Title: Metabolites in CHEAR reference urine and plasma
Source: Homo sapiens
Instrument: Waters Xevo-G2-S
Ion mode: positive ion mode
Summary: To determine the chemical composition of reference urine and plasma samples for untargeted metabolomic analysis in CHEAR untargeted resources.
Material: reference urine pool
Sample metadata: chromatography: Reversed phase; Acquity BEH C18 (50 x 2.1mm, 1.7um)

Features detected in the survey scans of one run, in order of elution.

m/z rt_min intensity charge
366.181 7.54 1.9e2 -
338.348 7.56 5.0e2 -
337.810 7.56 4.3e2 -
366.069 7.58 4.7e2 -
643.265 7.58 4.6e2 -
280.322 7.58 3.5e2 -
335.124 7.58 2.1e2 -
194.107 7.58 1.9e2 -
275.109 7.58 1.8e2 -
381.117 7.59 6.9e2 -
143.070 7.59 2.0e2 -
184.891 7.59 1.4e2 -
280.308 7.61 6.4e2 -
281.096 7.61 4.9e2 -
281.111 7.61 4.8e2 -
616.209 7.61 4.2e2 -
257.114 7.61 3.8e2 -
366.375 7.61 3.3e2 -
557.181 7.61 3.3e2 -
852.183 7.61 2.7e2 -
849.279 7.61 2.7e2 -
219.071 7.61 2.5e2 -
631.089 7.63 5.0e2 -
589.405 7.63 2.7e2 -
178.129 7.63 1.4e2 -
355.082 7.63 1.2e2 -
849.247 7.65 5.0e2 -
512.418 7.65 3.1e2 -
276.150 7.65 2.5e2 -
440.329 7.65 1.7e2 -
415.212 7.65 1.3e2 -
341.256 7.66 5.1e2 -
852.207 7.66 3.8e2 -
365.318 7.66 2.7e2 -
336.312 7.66 2.5e2 -
200.197 7.66 2.3e2 -
277.188 7.66 2.0e2 -
163.049 7.66 1.7e2 -
503.375 7.66 1.4e2 -
473.284 7.68 6.0e2 -
651.250 7.68 5.3e2 -
160.081 7.68 4.0e2 -
851.253 7.68 3.0e2 -
590.162 7.68 2.3e2 -
316.146 7.68 2.3e2 -
276.146 7.68 2.2e2 -
680.231 7.70 3.8e2 1
851.184 7.70 3.7e2 -
338.073 7.70 3.6e2 -
160.099 7.70 2.7e2 -
202.188 7.70 1.6e2 -
643.192 7.70 1.5e2 -
680.268 7.71 6.6e2 -
475.271 7.71 3.3e2 -
502.377 7.71 2.9e2 -
708.279 7.71 2.8e2 -
200.209 7.71 1.7e2 -
366.305 7.71 1.6e2 -
338.004 7.73 4.5e2 -
366.383 7.73 4.2e2 -
368.049 7.73 3.7e2 -
257.107 7.73 2.9e2 -
163.178 7.73 1.9e2 -
414.318 7.73 1.1e2 -
366.080 7.75 4.8e2 -
124.085 7.75 3.9e2 -
360.197 7.75 2.9e2 -
165.081 7.75 2.3e2 -
354.083 7.75 2.3e2 -
219.065 7.75 2.2e2 -
546.417 7.75 2.1e2 -
119.063 7.75 1.4e2 -
360.183 7.77 6.6e2 -
118.089 7.77 6.1e2 -
337.810 7.77 3.6e2 -
118.201 7.77 2.7e2 -
338.347 7.79 3.3e2 -
151.065 7.79 2.2e2 -
436.030 7.79 2.2e2 -
311.247 7.79 2.1e2 -
337.176 7.79 1.6e2 -
338.049 7.79 1.5e2 -
399.250 7.79 1.5e2 -
353.062 7.80 4.9e2 -
707.234 7.80 2.0e2 -
105.045 7.80 1.7e2 -
458.334 7.80 1.6e2 -
680.205 7.80 1.5e2 -
651.288 7.80 1.2e2 -
643.234 7.82 4.3e2 -
118.094 7.82 2.4e2 -
221.016 7.82 1.8e2 -
679.589 7.82 1.2e2 -
316.125 7.84 6.9e2 -
143.064 7.84 3.5e2 -
149.159 7.84 3.4e2 -
119.077 7.84 2.4e2 -
332.127 7.84 2.1e2 -
365.197 7.84 1.5e2 -
97.075 7.84 1.3e2 -
